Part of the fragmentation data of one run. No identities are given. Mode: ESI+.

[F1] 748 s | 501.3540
#peak_mz,Intensity
133.0656,13
135.0816,11
175.0363,12
216.9757,13
251.1699,11
282.1483,13
293.1313,10
295.1744,100
335.7958,10
364.9332,12
426.0644,10
438.0085,10

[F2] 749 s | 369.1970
#peak_mz,Intensity
108.0924,27
119.0848,58
126.9700,29
151.0802,27
165.0520,79
165.0871,29
165.0993,32
180.1141,30
193.1191,100
207.0946,29
207.1106,38
208.1067,27
223.1366,30
248.1415,30
248.1828,35
256.2275,41
281.1548,27
282.0910,27
292.1747,39
309.2069,42
327.0731,30
334.6994,41
335.2307,45
351.2339,30
352.1493,27

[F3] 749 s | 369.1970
#peak_mz,Intensity
123.0374,42
125.0188,32
128.0644,32
135.0370,77
150.0690,74
151.0806,39
167.1572,46
172.1278,32
196.0638,39
205.1130,32
207.1020,100
211.0285,44
221.1216,39
225.1323,37
242.0753,32
249.1426,42
263.1723,37
266.1168,37
268.0141,44
284.0274,54
287.0078,33
295.1454,32
296.1611,47
311.2096,33
311.2364,68
311.2985,46
327.0780,35

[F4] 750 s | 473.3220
#peak_mz,Intensity
93.0718,31
104.1050,32
179.1074,34
207.8933,31
263.9025,45
279.2381,37
306.1305,42
313.1533,29
315.1672,37
331.1475,32
362.1914,100
389.0429,53
447.2515,29
456.7406,40

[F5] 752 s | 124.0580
#peak_mz,Intensity
66.0316,26
66.0366,23
80.0491,33
83.0598,58
83.0642,62
84.0471,36
107.0522,19
107.0587,100

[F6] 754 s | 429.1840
#peak_mz,Intensity
82.9471,13
87.0471,18
187.1035,10
192.0271,19
205.0836,21
262.0820,16
317.0848,100
318.0920,45
318.2086,10
319.1944,11
361.1300,11
421.2386,10

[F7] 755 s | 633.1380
#peak_mz,Intensity
270.0105,47
275.1616,76
305.1339,47
305.9064,47
329.2000,47
355.2528,87
356.1550,61
461.3207,66
540.8432,50
550.9579,100

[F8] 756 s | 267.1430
#peak_mz,Intensity
69.0757,10
80.9743,10
95.0847,4
97.0992,6
98.9846,100
136.0529,4
195.0827,4
198.1543,4
205.0935,4
205.1693,4
208.0306,5
208.1419,4
210.0273,4
226.1610,4

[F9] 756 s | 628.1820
#peak_mz,Intensity
149.0400,4
219.2216,2
223.0631,14
223.0755,16
224.0613,3
266.9993,11
267.0096,3
267.9997,5
281.0541,20
281.0730,3
282.0508,5
282.0609,7
297.0880,8
337.1448,2
341.0180,11
341.0310,7
342.0179,5
355.0720,100
356.0656,13
356.0811,24
371.1015,34
371.1221,4
372.1016,16
373.0955,3
429.0878,15
430.1013,7
445.1360,3
446.1185,5

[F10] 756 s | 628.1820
#peak_mz,Intensity
149.0489,1
223.0622,24
223.0727,8
224.0591,3
224.0729,2
267.0044,12
281.0517,10
281.0644,4
282.0565,1
297.0869,4
341.0120,5
341.0273,11
342.0222,8
355.0705,100
356.0748,17
371.1023,23
371.1264,3
372.1050,5
415.2627,2
429.0184,1
429.0909,8
429.1083,2
430.0966,5
445.1237,3
445.1431,1
446.1166,1

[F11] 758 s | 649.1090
#peak_mz,Intensity
211.1359,16
301.1149,15
363.0565,8
432.6840,12
553.5223,8
575.2941,8
588.4406,12
591.3703,8
649.1096,100

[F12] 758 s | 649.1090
#peak_mz,Intensity
82.9492,25
189.0114,24
233.1251,100
254.8278,29
255.9362,21
344.2303,21
403.1945,45
437.9829,26
566.9833,23
593.4269,25
608.9158,20

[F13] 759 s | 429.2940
#peak_mz,Intensity
115.9637,39
180.9704,39
183.0167,100
187.0391,19
226.9514,21
233.1067,18
244.1745,18
253.1345,18
277.0204,49
305.9789,26
316.1015,19
319.1941,22
325.3345,47
332.0024,18
333.2064,18
334.2006,18
338.8923,18
343.2208,24
343.2354,44
389.0259,23

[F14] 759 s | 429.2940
#peak_mz,Intensity
90.0640,28
108.0560,35
168.9868,33
228.1349,54
231.1352,31
242.9526,25
253.1225,29
315.1583,50
317.2101,33
343.2206,100
347.0222,26
393.1842,54
395.3007,29
412.1784,25

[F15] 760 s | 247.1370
#peak_mz,Intensity
83.0633,4
107.0585,5
108.0584,2
108.0675,3
109.1030,2
124.0884,100
135.0817,2
141.0106,2
148.0850,13
149.0817,2
165.1038,2
165.1173,3
188.1373,2
189.1135,2
189.1409,6
201.0494,3
207.0358,12
207.0463,5
219.0627,4

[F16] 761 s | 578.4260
#peak_mz,Intensity
116.0783,46
290.9381,51
297.0132,64
301.0661,46
301.0806,74
317.2513,77
335.7160,51
449.7010,51
496.7536,49
523.2466,100

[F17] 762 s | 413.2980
#peak_mz,Intensity
113.0632,100
175.1095,60
179.0683,60
209.0948,70
221.1131,67
249.1422,60
265.2079,67
279.1208,60
289.2186,73
327.1239,67
374.1288,60

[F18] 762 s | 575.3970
#peak_mz,Intensity
140.0670,3
154.0987,3
233.1859,2
269.1120,5
280.1308,4
281.0498,3
295.9788,3
362.0377,3
375.1213,4
401.1111,6
416.8433,14
455.0915,2
511.3615,3
532.1460,3
557.4000,3
558.4881,7
575.4025,100

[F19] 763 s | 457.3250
#peak_mz,Intensity
137.1249,45
165.0407,43
221.0821,55
245.1015,45
261.1378,64
263.1708,100
283.2532,52
296.1072,43
376.9477,50
416.6611,90
440.0648,50

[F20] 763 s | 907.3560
#peak_mz,Intensity
145.0294,8
164.9247,4
254.9945,4
342.9977,4
357.0674,5
431.1923,4
493.2194,11
503.1152,4
818.9118,5
866.9873,5
889.3964,6
890.2450,6
907.3549,100

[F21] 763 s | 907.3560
#peak_mz,Intensity
249.1738,4
261.0142,3
275.1250,3
355.0891,3
485.1709,3
763.1843,3
765.1464,3
799.5499,4
816.9916,3
826.9520,6
839.6924,3
907.3506,100

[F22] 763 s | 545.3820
#peak_mz,Intensity
64.9760,69
218.0479,100
267.0082,86
273.1327,62
305.0319,69
343.2274,62
399.2450,83
422.9253,69
454.2893,69
464.1595,66
497.3641,69
504.8647,69

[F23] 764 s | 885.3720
#peak_mz,Intensity
119.0897,11
175.0391,2
200.9470,2
296.0589,3
377.0577,3
457.7221,2
689.2532,3
691.0331,3
708.4163,2
729.2571,2
767.2866,11
768.2988,5
807.3143,6
808.3097,4
817.3653,4
846.0643,3
858.5660,2
885.3635,100

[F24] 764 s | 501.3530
#peak_mz,Intensity
117.0698,11
135.0788,27
181.9106,14
217.0315,10
225.1424,11
273.1158,12
277.1571,24
277.1692,10
295.1759,100
335.8021,13
345.1391,12
345.2074,12
418.2137,11
418.9908,15
430.1893,11
441.2597,11
461.2537,14
467.3040,14

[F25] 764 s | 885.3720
#peak_mz,Intensity
91.0558,3
309.0654,4
337.2302,3
496.1409,4
510.8886,3
567.8059,3
634.8449,7
767.2847,6
768.2927,3
769.2911,3
772.9900,5
807.3036,2
807.3549,10
808.3283,3
839.0010,2
851.0327,3
885.3724,100

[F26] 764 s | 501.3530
#peak_mz,Intensity
140.0746,51
256.2571,34
261.1307,31
277.1627,33
277.1751,46
295.1664,27
295.1731,59
295.1852,57
301.0010,34
335.8008,30
379.7941,100
411.3701,30

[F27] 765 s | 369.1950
#peak_mz,Intensity
68.0591,37
91.0499,33
122.0396,55
122.9285,38
136.0891,47
137.0621,65
138.0585,38
165.0882,37
175.1095,30
178.1416,100
179.0613,33
186.8872,45
193.9679,30
195.1017,35
206.1237,45
207.1342,37
221.1140,33
221.1440,30
225.1037,35
239.1398,45
253.1122,42
262.1935,37
265.1492,53
267.1728,83
269.0362,67
281.1368,65
327.0797,33
333.1973,37

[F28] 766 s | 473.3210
#peak_mz,Intensity
157.1008,31
184.8919,19
213.0159,19
217.0373,23
219.9924,23
263.9531,23
265.8933,17
273.1034,16
297.3004,44
307.1165,17
320.9049,100
389.2277,17
430.9211,22
446.2321,21

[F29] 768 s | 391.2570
#peak_mz,Intensity
147.1149,5
149.0254,100
151.0299,4
160.9756,13
175.9815,5
269.1136,5
277.1032,4
280.0993,4
304.2648,4
323.1695,4
350.3307,4
364.1106,17

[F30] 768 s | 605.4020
#peak_mz,Intensity
243.1014,33
261.0403,33
328.1928,45
377.2947,42
389.2587,33
390.2806,100
482.9001,44
489.2701,38
497.1641,35
541.2344,40
567.6086,33
578.3144,33
596.1462,36

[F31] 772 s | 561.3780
#peak_mz,Intensity
409.3265,55
470.8916,100
515.4374,53
521.3855,47

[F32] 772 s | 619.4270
#peak_mz,Intensity
189.0661,23
219.1782,27
231.0577,18
320.0912,27
329.2121,17
381.2783,23
387.1195,33
584.4231,23
607.7701,37
619.4183,100

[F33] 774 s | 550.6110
#peak_mz,Intensity
239.2455,63
249.1420,45
280.2588,45
288.1657,60
313.9015,50
340.9617,65
349.0161,60
349.0364,50
355.0450,47
384.2017,70
406.4944,55
483.3026,100
509.3034,50

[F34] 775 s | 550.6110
#peak_mz,Intensity
183.2036,10
249.1067,15
259.1190,13
265.1796,12
273.1054,9
276.2027,10
353.2418,12
383.1882,18
417.2863,9
514.3315,15
528.3571,9
533.4476,12
550.6169,100

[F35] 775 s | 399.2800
#peak_mz,Intensity
72.0783,60
140.0657,63
176.0438,87
189.0141,70
197.0822,60
215.0645,60
231.1064,77
247.1074,77
263.1344,87
279.0750,60
295.1308,100
297.3065,63
353.1723,87
363.1697,87
372.1286,60
381.2882,87

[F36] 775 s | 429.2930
#peak_mz,Intensity
119.0841,59
146.9848,43
149.0568,57
193.0766,57
203.1398,48
214.0985,43
234.9960,43
237.1115,52
247.1044,100
258.0631,55
269.0765,41
335.1616,64
371.1591,82
371.9635,45
389.2127,41
401.2087,91
413.2435,48

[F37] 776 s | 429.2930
#peak_mz,Intensity
74.0953,59
137.0529,56
143.0028,53
163.0746,65
165.1282,53
191.9321,100
261.0353,59
285.0605,76
309.0393,71
361.1564,59
371.1930,97
383.2258,62
393.0500,62
402.2776,74

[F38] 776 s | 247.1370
#peak_mz,Intensity
83.0597,2
83.0685,3
93.0679,3
105.0691,2
107.0643,3
124.0890,100
125.0832,3
125.0889,2
148.0879,11
156.0783,3
165.1257,15
180.0670,3
191.0052,2
201.0483,4

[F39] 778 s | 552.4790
#peak_mz,Intensity
60.0404,12
60.0474,14
96.0474,26
111.1221,12
123.1143,6
135.1125,7
138.1040,7
151.1547,8
254.2563,13
259.1524,6
262.2415,16
262.2563,59
263.1633,6
263.2361,26
264.2310,6
268.2627,12
280.2602,100
280.2760,56
281.2650,30
281.2751,39
282.2743,8
298.2725,27
298.2867,10
314.2661,12
316.8948,8
326.3019,8
470.9796,7
511.3741,7

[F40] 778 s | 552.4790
#peak_mz,Intensity
81.0709,12
109.1087,6
137.0996,5
151.1328,5
238.2525,5
245.2326,5
251.2293,4
252.2345,4
262.2599,30
263.2288,14
263.2398,24
263.2763,5
264.2402,5
267.2509,8
273.9536,5
280.2421,4
280.2628,100
281.2613,22
281.2754,9
314.2654,4
314.2752,4
318.1436,8
385.1292,5
393.2169,4
409.1893,4
512.4399,5
512.4655,5
534.4757,5

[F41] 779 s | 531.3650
#peak_mz,Intensity
255.1209,51
265.0975,40
308.7383,56
359.0862,40
369.2062,100
417.2466,56
501.3355,62
514.2422,47

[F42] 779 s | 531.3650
#peak_mz,Intensity
215.1724,85
301.1076,100
305.1265,71
421.3466,59

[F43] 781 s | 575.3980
#peak_mz,Intensity
134.1171,100
361.2003,64
455.9265,46
459.3698,46
485.3165,82

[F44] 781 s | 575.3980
#peak_mz,Intensity
166.0661,37
230.0542,32
245.0682,30
295.1384,30
308.2581,30
315.1138,30
327.0675,33
375.8678,100
503.3221,33
529.3278,60
564.6274,38

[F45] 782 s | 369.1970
#peak_mz,Intensity
107.0088,25
107.0448,29
137.0590,40
137.0692,78
151.0667,25
165.0862,25
180.1108,36
182.9594,29
189.1651,25
193.0863,26
193.1171,63
207.1348,29
216.0268,29
220.1449,25
221.1134,25
233.0727,27
249.1405,30
249.1543,59
255.0205,26
263.1960,33
264.1479,25
323.1768,25
327.0869,100

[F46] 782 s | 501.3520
#peak_mz,Intensity
130.0384,15
133.0656,18
165.0292,15
187.1174,15
233.0440,14
255.1594,16
277.1489,16
277.1656,24
295.1744,100
327.0912,16
337.1567,16
379.7836,18
442.2766,19

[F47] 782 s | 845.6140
#peak_mz,Intensity
271.3376,3
572.9502,2
612.0850,4
770.8009,4
778.6959,4
778.8187,3
818.0681,4
845.6174,100

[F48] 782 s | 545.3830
#peak_mz,Intensity
151.0717,44
222.0193,49
270.1023,44
283.2795,54
287.2419,100
296.1742,59
296.2511,63
317.0939,51
463.1870,44

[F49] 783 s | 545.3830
#peak_mz,Intensity
107.9633,47
211.9302,58
229.1321,76
245.1269,76
310.9962,100
343.2197,47
349.2346,47
391.0542,55
403.0343,61
431.1244,47
454.2744,79
456.2979,89
472.2888,55
479.3162,55
488.8788,92
490.3437,63
497.3576,100
505.2531,61
517.4190,47

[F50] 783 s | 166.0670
#peak_mz,Intensity
80.0571,10
105.0727,12
107.0624,17
124.0558,7
124.0887,100
125.0492,5
125.0894,19
125.1018,14

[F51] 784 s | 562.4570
#peak_mz,Intensity
125.1366,55
201.0176,45
235.1487,53
237.1223,80
242.1250,47
282.1338,62
319.0630,45
363.1443,100
366.8560,45
374.3107,62
401.1184,45
418.8539,47
431.3256,45
501.0339,57
545.4323,82

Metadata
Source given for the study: cover crops
Preparation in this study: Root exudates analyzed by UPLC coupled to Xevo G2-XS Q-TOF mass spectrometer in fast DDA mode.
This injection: material: root exudate
Project: CoverCrop RootExudates LCMS/MS DDA
